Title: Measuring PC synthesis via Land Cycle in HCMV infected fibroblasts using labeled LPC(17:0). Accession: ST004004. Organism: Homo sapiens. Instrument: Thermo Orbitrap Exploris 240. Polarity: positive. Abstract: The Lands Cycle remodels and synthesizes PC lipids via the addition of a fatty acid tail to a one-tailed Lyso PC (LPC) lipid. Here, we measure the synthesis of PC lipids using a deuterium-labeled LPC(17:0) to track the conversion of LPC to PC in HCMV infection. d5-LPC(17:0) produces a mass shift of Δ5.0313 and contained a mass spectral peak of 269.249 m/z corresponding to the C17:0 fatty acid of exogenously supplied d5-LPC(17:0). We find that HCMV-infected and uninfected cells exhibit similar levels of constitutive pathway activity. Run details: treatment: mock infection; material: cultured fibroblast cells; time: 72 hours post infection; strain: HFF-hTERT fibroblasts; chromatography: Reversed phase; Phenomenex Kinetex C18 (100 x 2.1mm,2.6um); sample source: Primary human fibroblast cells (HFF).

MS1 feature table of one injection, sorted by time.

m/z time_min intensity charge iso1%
925.8938 12.20 2.3e5 1 47
897.8621 12.20 1.2e5 1 72
940.7177 12.20 9.4e4 - -
914.7608 12.20 8.8e4 1 78
924.7304 12.20 8.3e4 - -
299.0616 12.20 6.2e4 - -
488.3370 12.20 4.4e4 - -
663.5471 12.21 1.3e5 1 52
833.7782 12.21 4.7e4 - -
938.8155 12.23 2.6e5 1 72
642.6180 12.23 2.6e5 1 57
1273.1618 12.23 2.1e5 - -
1008.8941 12.23 1.6e5 - -
1022.9099 12.23 1.5e5 1 53
565.5187 12.23 8.2e4 - -
443.1848 12.23 5.4e4 - -
718.6490 12.24 2.7e5 1 43
990.9286 12.24 2.2e5 - -
802.7425 12.24 1.6e5 1 56
723.6043 12.24 1.3e5 - -
467.2211 12.24 8.3e4 - -
428.1760 12.24 6.0e4 - -
906.8331 12.25 3.8e5 - -
1720.4660 12.25 1.1e5 1 150
1506.3404 12.25 8.7e4 1 142
702.3994 12.25 7.7e4 - -
546.3593 12.25 6.9e4 - -
832.7743 12.25 6.5e4 - -
979.8504 12.25 6.2e4 - -
765.6154 12.25 6.2e4 - -
482.4283 12.25 5.2e4 - -
563.4137 12.25 4.4e4 - -
1722.4653 12.27 2.8e5 1 90
660.3528 12.27 7.3e4 - -
760.5844 12.27 5.2e4 - -
966.7527 12.27 4.7e4 - -
902.7615 12.28 2.5e5 1 49
366.3730 12.28 1.0e5 - -
531.4622 12.28 1.0e5 - -
625.2359 12.28 9.2e4 - -
470.3685 12.28 6.6e4 - -
1740.5233 12.28 6.5e4 - -
1532.3568 12.30 2.9e5 1 111
904.8672 12.30 9.7e4 1 44
578.5224 12.30 9.5e4 - -
414.2641 12.30 4.4e4 - -
738.7116 12.31 4.4e5 1 49
710.6802 12.31 3.5e5 1 54
1319.2343 12.31 3.4e5 1 122
950.8159 12.31 1.8e5 1 81
695.6433 12.31 1.7e5 - -
949.7429 12.31 1.7e5 1 84
741.5759 12.31 1.2e5 - -
966.7332 12.31 1.1e5 1 60
1063.8654 12.31 1.1e5 1 62
820.7742 12.31 9.0e4 1 71
750.7116 12.31 7.5e4 - -
399.3662 12.31 7.4e4 - -
682.6490 12.31 5.7e4 - -
589.5188 12.31 5.3e4 - -
843.8158 12.32 3.3e5 1 46
1011.9132 12.32 2.6e5 - -
931.7707 12.32 2.1e5 - -
927.9086 12.32 1.8e5 - -
880.8289 12.32 1.7e5 - -
724.6957 12.32 1.2e5 - -
939.7137 12.32 1.2e5 - -
1034.9097 12.32 1.0e5 - -
859.7139 12.32 8.7e4 - -
976.8310 12.32 7.0e4 - -
758.5666 12.32 6.9e4 - -
843.7398 12.34 3.8e5 1 56
720.4100 12.34 6.6e4 - -
835.2374 12.34 6.0e4 - -
825.7298 12.34 5.4e4 - -
660.4890 12.35 1.5e5 - -
964.8311 12.35 1.1e5 - -
1010.9097 12.36 3.5e5 - -
919.7708 12.36 2.6e5 1 63
1003.9409 12.36 1.5e5 1 77
932.7740 12.36 1.3e5 - -
877.7243 12.36 9.9e4 - -
947.7454 12.36 6.0e4 - -
930.8295 12.38 2.5e5 1 32
603.5344 12.38 1.5e5 - -
681.4831 12.38 6.4e4 - -
935.7446 12.38 5.9e4 - -
676.5560 12.38 4.5e4 - -
913.8054 12.39 1.3e5 - -
975.7584 12.39 1.2e5 1 69
992.7486 12.39 1.0e5 - -
892.8676 12.39 7.7e4 - -
931.8867 12.39 7.3e4 - -
277.1797 12.39 6.4e4 - -
939.9094 12.41 3.5e5 1 56
952.8317 12.41 2.2e5 1 85
911.8776 12.41 2.1e5 1 65
890.7611 12.41 1.3e5 1 80
745.6684 12.41 8.3e4 - -
808.7742 12.41 8.0e4 - -
